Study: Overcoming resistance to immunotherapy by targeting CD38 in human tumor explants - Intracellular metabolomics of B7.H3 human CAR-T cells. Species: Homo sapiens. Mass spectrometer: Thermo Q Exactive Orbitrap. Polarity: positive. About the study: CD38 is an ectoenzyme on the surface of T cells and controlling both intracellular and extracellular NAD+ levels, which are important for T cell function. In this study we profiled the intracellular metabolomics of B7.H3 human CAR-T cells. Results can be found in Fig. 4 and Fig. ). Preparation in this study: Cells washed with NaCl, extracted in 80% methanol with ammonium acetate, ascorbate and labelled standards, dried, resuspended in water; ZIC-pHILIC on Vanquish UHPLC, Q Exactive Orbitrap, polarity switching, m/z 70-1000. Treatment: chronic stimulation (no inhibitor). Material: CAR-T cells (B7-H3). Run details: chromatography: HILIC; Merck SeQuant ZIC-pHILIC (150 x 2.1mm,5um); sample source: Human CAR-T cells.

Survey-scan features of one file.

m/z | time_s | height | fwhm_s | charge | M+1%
211.072 | 188 | 3.1e6 | 14 | 1 | 11
141.066 | 190 | 1.2e7 | 13 | 1 | 7
200.056 | 190 | 4.7e6 | 17 | 1 | 10
120.066 | 191 | 1.8e7 | 15 | 1 | 5
213.087 | 191 | 8.8e6 | 17 | - | -
192.087 | 192 | 4.1e7 | 12 | 1 | 8
246.170 | 192 | 1.5e7 | 20 | - | -
188.080 | 192 | 7.0e6 | 23 | 1 | 10
136.087 | 192 | 5.5e6 | 19 | 1 | 8
355.064 | 192 | 4.9e6 | 14 | 1 | 20
184.108 | 195 | 9.7e6 | 16 | 1 | 10
140.082 | 197 | 3.8e6 | 13 | - | -
156.066 | 197 | 3.1e6 | 37 | 1 | 10
207.124 | 197 | 3.0e6 | 28 | 1 | 14
122.071 | 197 | 2.6e6 | 22 | - | -
232.082 | 200 | 8.6e6 | 15 | 1 | 10
187.072 | 200 | 7.8e6 | 18 | 1 | 8
140.071 | 200 | 4.0e6 | 13 | 1 | 9
196.108 | 200 | 2.7e6 | 22 | 1 | 9
288.119 | 204 | 6.6e6 | 16 | 1 | 13
137.082 | 205 | 3.4e6 | 5 | - | -
151.098 | 205 | 2.5e6 | 5 | - | -
194.093 | 207 | 3.7e6 | 25 | 1 | 10
326.125 | 207 | 2.7e6 | 8 | 1 | 10
88.076 | 209 | 3.7e6 | 20 | 1 | 5
137.082 | 209 | 3.4e6 | 5 | - | -
185.092 | 214 | 7.5e7 | 20 | 1 | 8
207.074 | 214 | 3.3e6 | 13 | 1 | 9
222.097 | 215 | 4.6e6 | 16 | - | -
127.087 | 216 | 7.7e7 | 21 | 1 | 6
169.061 | 216 | 1.9e7 | 14 | 1 | 8
202.071 | 216 | 1.3e7 | 15 | 1 | 8
184.061 | 216 | 7.4e6 | 14 | 1 | 10
125.071 | 216 | 4.5e6 | 5 | - | -
109.076 | 216 | 3.5e6 | 21 | 1 | 8
200.056 | 218 | 8.7e6 | 12 | 1 | 9
187.060 | 218 | 3.4e6 | 14 | 1 | 7
245.066 | 218 | 2.7e6 | 14 | 1 | 11
113.071 | 219 | 8.6e7 | 13 | 1 | 6
95.060 | 219 | 6.5e6 | 13 | 1 | 6
130.159 | 219 | 2.7e6 | 6 | - | -
199.080 | 221 | 4.8e6 | 14 | 1 | 6
145.072 | 221 | 2.7e6 | 9 | - | -
171.077 | 223 | 1.5e7 | 16 | 1 | 9
170.081 | 225 | 9.6e6 | 16 | 1 | 11
213.087 | 225 | 6.5e6 | 78 | - | -
195.077 | 225 | 4.2e6 | 21 | 1 | 10
99.055 | 227 | 2.4e6 | 13 | - | -
143.082 | 228 | 1.7e7 | 15 | 1 | 7
125.071 | 228 | 4.8e6 | 20 | - | -
131.034 | 229 | 3.2e6 | 12 | 1 | 6
170.093 | 229 | 3.0e6 | 19 | 1 | 8
216.087 | 230 | 2.8e6 | 20 | 1 | 12
124.087 | 232 | 8.5e6 | 8 | 1 | 7
150.076 | 233 | 1.1e7 | 31 | 1 | 6
244.129 | 233 | 3.9e6 | 23 | 1 | 12
155.045 | 234 | 3.2e6 | 28 | - | -
130.159 | 234 | 2.8e6 | 34 | - | -
215.066 | 236 | 4.0e6 | 24 | 1 | 10
196.061 | 237 | 4.3e6 | 20 | 1 | 20
335.106 | 237 | 2.4e6 | 31 | - | -
172.061 | 243 | 1.2e7 | 20 | 1 | 8
279.059 | 247 | 1.4e7 | 31 | - | -
229.082 | 247 | 7.3e6 | 20 | 1 | 11
257.077 | 248 | 9.6e7 | 31 | 1 | 11
215.103 | 248 | 9.3e6 | 20 | - | -
232.082 | 248 | 7.4e6 | 14 | 1 | 10
252.108 | 248 | 4.7e6 | 19 | 1 | 11
230.066 | 248 | 2.7e6 | 16 | 1 | 9
143.082 | 249 | 6.2e6 | 5 | - | -
74.060 | 249 | 2.7e6 | 7 | - | -
180.087 | 252 | 4.6e8 | 36 | 1 | 7
162.076 | 252 | 7.2e6 | 35 | 1 | 7
284.060 | 252 | 4.6e6 | 34 | - | -
368.136 | 254 | 5.9e6 | 14 | - | -
83.060 | 254 | 4.0e6 | 17 | - | -
73.076 | 255 | 4.5e6 | 5 | - | -
98.071 | 255 | 2.5e6 | 5 | - | -
157.097 | 257 | 2.8e7 | 23 | 1 | 8
180.080 | 257 | 3.0e6 | 14 | - | -
302.071 | 257 | 2.4e6 | 14 | - | -
130.050 | 258 | 1.0e7 | 14 | 1 | 6
180.079 | 258 | 2.8e6 | 28 | - | -
130.159 | 258 | 2.6e6 | 9 | - | -
136.062 | 263 | 2.1e7 | 7 | 1 | 6
83.060 | 263 | 4.9e6 | 7 | - | -
143.082 | 264 | 1.5e8 | 16 | 1 | 6
125.071 | 264 | 1.2e7 | 14 | 1 | 7
186.076 | 264 | 7.6e6 | 10 | 1 | 11
155.082 | 264 | 6.0e6 | 16 | - | -
168.066 | 264 | 2.7e6 | 10 | - | -
73.076 | 265 | 8.4e6 | 5 | - | -
112.087 | 265 | 7.1e6 | 5 | - | -
112.039 | 265 | 6.4e6 | 16 | 1 | 6
98.071 | 265 | 4.2e6 | 5 | - | -
127.087 | 265 | 2.6e6 | 5 | - | -
97.076 | 265 | 2.4e6 | 5 | - | -
353.117 | 267 | 4.1e6 | 57 | - | -
298.103 | 269 | 3.2e6 | 43 | 1 | 15
210.134 | 270 | 1.6e7 | 17 | 1 | 8
98.071 | 270 | 3.5e6 | 8 | - | -
117.085 | 271 | 4.2e7 | 5 | - | -
218.139 | 272 | 1.1e8 | 21 | 1 | 11
124.087 | 272 | 1.1e7 | 12 | 1 | 6
148.087 | 272 | 2.6e6 | 9 | - | -
214.071 | 274 | 6.3e6 | 16 | - | -
204.087 | 274 | 6.0e6 | 20 | - | -
141.066 | 274 | 3.3e6 | 10 | 1 | 8
173.092 | 274 | 2.6e6 | 19 | - | -
83.060 | 278 | 4.8e6 | 26 | - | -
137.082 | 278 | 3.3e6 | 14 | - | -
140.082 | 278 | 3.2e6 | 13 | - | -
220.118 | 278 | 2.4e6 | 41 | - | -
289.055 | 279 | 1.0e8 | 21 | 1 | 12
117.085 | 279 | 8.9e7 | 13 | 1 | 4
114.066 | 279 | 5.3e7 | 14 | 1 | 4
311.037 | 279 | 9.9e6 | 19 | 1 | 10
212.103 | 279 | 8.7e6 | 17 | 1 | 10
112.087 | 279 | 6.9e6 | 14 | - | -
129.066 | 279 | 6.5e6 | 9 | 1 | 4
144.102 | 279 | 5.8e6 | 23 | 1 | 7
201.087 | 279 | 4.5e6 | 22 | - | -
198.088 | 279 | 3.8e6 | 37 | - | -
128.034 | 279 | 3.2e6 | 15 | - | -
405.133 | 279 | 2.7e6 | 10 | 1 | 13
111.055 | 279 | 2.4e6 | 14 | - | -
215.103 | 280 | 9.2e6 | 17 | 1 | 10
278.087 | 281 | 3.4e6 | 17 | 1 | 10
173.045 | 288 | 5.5e6 | 23 | 1 | 7
155.034 | 288 | 4.2e6 | 21 | 1 | 8
454.135 | 288 | 3.3e6 | 16 | 1 | 27
245.113 | 288 | 2.7e6 | 23 | - | -
464.162 | 289 | 1.1e7 | 16 | 1 | 13
250.092 | 289 | 4.8e6 | 26 | 1 | 11
278.114 | 289 | 3.2e6 | 21 | 1 | 17
166.086 | 292 | 3.5e7 | 17 | 1 | 9
120.081 | 292 | 2.3e7 | 17 | 1 | 8
248.151 | 292 | 3.1e6 | 19 | 1 | 13
176.114 | 293 | 1.4e8 | 17 | - | -
129.105 | 293 | 7.6e7 | 16 | - | -
128.101 | 293 | 5.4e6 | 16 | - | -
154.098 | 293 | 4.3e6 | 17 | - | -
112.087 | 294 | 5.2e6 | 9 | 1 | 7
137.082 | 294 | 2.7e6 | 5 | - | -
113.071 | 295 | 2.6e6 | 12 | - | -
175.110 | 296 | 1.1e7 | 17 | - | -
230.114 | 296 | 8.0e6 | 17 | 1 | 9
83.060 | 296 | 5.0e6 | 13 | 1 | 6
157.061 | 300 | 2.3e7 | 29 | 1 | 7
129.066 | 302 | 4.0e6 | 15 | 1 | 8
242.114 | 302 | 2.6e6 | 27 | 1 | 13
231.098 | 306 | 8.6e7 | 21 | 1 | 10
187.108 | 306 | 4.4e7 | 13 | 1 | 8
104.071 | 306 | 7.4e6 | 45 | 1 | 4
83.060 | 306 | 4.4e6 | 8 | - | -
130.159 | 306 | 2.9e6 | 9 | - | -
186.076 | 306 | 2.6e6 | 23 | 1 | 14
171.077 | 307 | 3.1e6 | 31 | 1 | 8
112.087 | 308 | 1.7e7 | 5 | - | -
218.139 | 308 | 1.4e7 | 5 | 1 | 12
257.077 | 308 | 1.2e7 | 5 | 1 | 11
73.076 | 308 | 8.6e6 | 5 | - | -
137.082 | 308 | 8.4e6 | 5 | - | -
140.082 | 308 | 7.7e6 | 5 | - | -
143.082 | 308 | 7.7e6 | 5 | 1 | 6
124.087 | 308 | 7.2e6 | 6 | - | -
151.098 | 308 | 5.6e6 | 5 | - | -
98.071 | 308 | 5.5e6 | 5 | - | -
204.087 | 308 | 5.4e6 | 21 | 1 | 8
122.071 | 308 | 4.8e6 | 5 | - | -
113.071 | 308 | 4.8e6 | 24 | - | -
127.087 | 308 | 4.6e6 | 5 | - | -
136.087 | 308 | 4.6e6 | 5 | - | -
193.109 | 308 | 4.3e6 | 5 | - | -
101.071 | 308 | 4.3e6 | 5 | - | -
110.071 | 308 | 4.0e6 | 6 | - | -
179.093 | 308 | 4.0e6 | 5 | - | -
207.124 | 308 | 4.0e6 | 5 | - | -
163.098 | 308 | 3.9e6 | 5 | - | -
217.120 | 308 | 3.9e6 | 5 | - | -
123.067 | 308 | 3.6e6 | 5 | - | -
168.113 | 308 | 3.6e6 | 8 | - | -
97.076 | 308 | 3.6e6 | 5 | - | -
175.098 | 308 | 3.5e6 | 5 | - | -
220.119 | 308 | 3.2e6 | 5 | - | -
208.120 | 308 | 3.1e6 | 5 | - | -
155.093 | 308 | 2.9e6 | 5 | - | -
149.082 | 308 | 2.9e6 | 5 | - | -
194.104 | 308 | 2.8e6 | 5 | - | -
170.093 | 308 | 2.6e6 | 5 | - | -
169.109 | 308 | 2.6e6 | 5 | - | -
181.109 | 308 | 2.6e6 | 5 | - | -
167.093 | 308 | 2.5e6 | 5 | - | -
111.092 | 308 | 2.5e6 | 5 | - | -
150.103 | 308 | 2.5e6 | 5 | - | -
202.109 | 308 | 2.4e6 | 5 | - | -
139.098 | 308 | 2.4e6 | 5 | - | -
140.107 | 312 | 9.2e6 | 16 | 1 | 8
291.119 | 313 | 8.4e6 | 19 | 1 | 12
124.063 | 313 | 3.0e6 | 20 | 1 | 8
